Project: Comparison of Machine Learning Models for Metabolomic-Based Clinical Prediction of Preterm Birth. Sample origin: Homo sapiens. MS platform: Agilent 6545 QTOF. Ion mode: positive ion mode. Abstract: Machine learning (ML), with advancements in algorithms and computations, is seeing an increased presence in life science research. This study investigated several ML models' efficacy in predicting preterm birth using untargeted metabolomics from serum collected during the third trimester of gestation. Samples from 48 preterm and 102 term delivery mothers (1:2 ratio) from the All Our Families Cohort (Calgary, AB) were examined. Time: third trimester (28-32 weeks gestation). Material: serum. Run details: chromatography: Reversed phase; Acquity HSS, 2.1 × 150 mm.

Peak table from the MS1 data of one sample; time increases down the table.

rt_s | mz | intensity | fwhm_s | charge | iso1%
278 | 251.146 | 1.1e3 | 2 | 2 | 26
278 | 245.086 | 1.0e3 | 4 | - | -
278 | 118.051 | 8.7e2 | 4 | - | -
278 | 211.143 | 7.5e2 | 4 | - | -
278 | 634.353 | 7.3e2 | 4 | 2 | 66
278 | 337.211 | 7.2e2 | 4 | - | -
278 | 239.088 | 4.2e3 | 4 | 1 | 9
278 | 265.104 | 1.5e3 | 6 | - | -
278 | 83.530 | 6.6e2 | 3 | - | -
278 | 114.091 | 6.1e2 | 6 | - | -
279 | 225.073 | 4.8e3 | 4 | 1 | 9
279 | 249.109 | 3.9e3 | 6 | - | -
279 | 139.075 | 1.6e3 | 5 | - | -
279 | 451.250 | 9.2e2 | 4 | - | -
279 | 393.223 | 8.7e2 | 3 | - | -
279 | 97.065 | 8.4e2 | 13 | - | -
279 | 241.140 | 7.7e2 | 4 | - | -
279 | 144.549 | 6.1e2 | 8 | - | -
279 | 221.078 | 2.4e3 | 5 | - | -
279 | 203.044 | 1.5e3 | 4 | - | -
279 | 671.876 | 6.4e2 | 21 | - | -
279 | 290.195 | 1.9e3 | 4 | 1 | 14
279 | 605.341 | 6.0e2 | 14 | 1 | 45
280 | 137.096 | 1.0e3 | 6 | - | -
280 | 192.102 | 1.8e3 | 4 | - | -
280 | 672.879 | 1.1e3 | 14 | - | -
280 | 469.277 | 1.1e3 | 7 | 1 | 34
280 | 720.411 | 7.3e2 | 20 | - | -
280 | 842.476 | 6.2e2 | 17 | - | -
280 | 663.874 | 9.9e2 | 14 | 2 | 88
280 | 641.891 | 8.6e2 | 12 | 2 | 78
280 | 622.355 | 8.0e2 | 19 | - | -
280 | 307.100 | 7.5e2 | 4 | - | -
280 | 652.883 | 6.1e2 | 13 | - | -
281 | 183.063 | 1.7e3 | 3 | - | -
281 | 205.045 | 6.5e2 | 3 | - | -
281 | 931.542 | 6.2e2 | 18 | - | -
281 | 233.114 | 2.0e3 | 3 | - | -
281 | 420.294 | 1.3e3 | 3 | - | -
281 | 400.218 | 6.1e2 | 5 | - | -
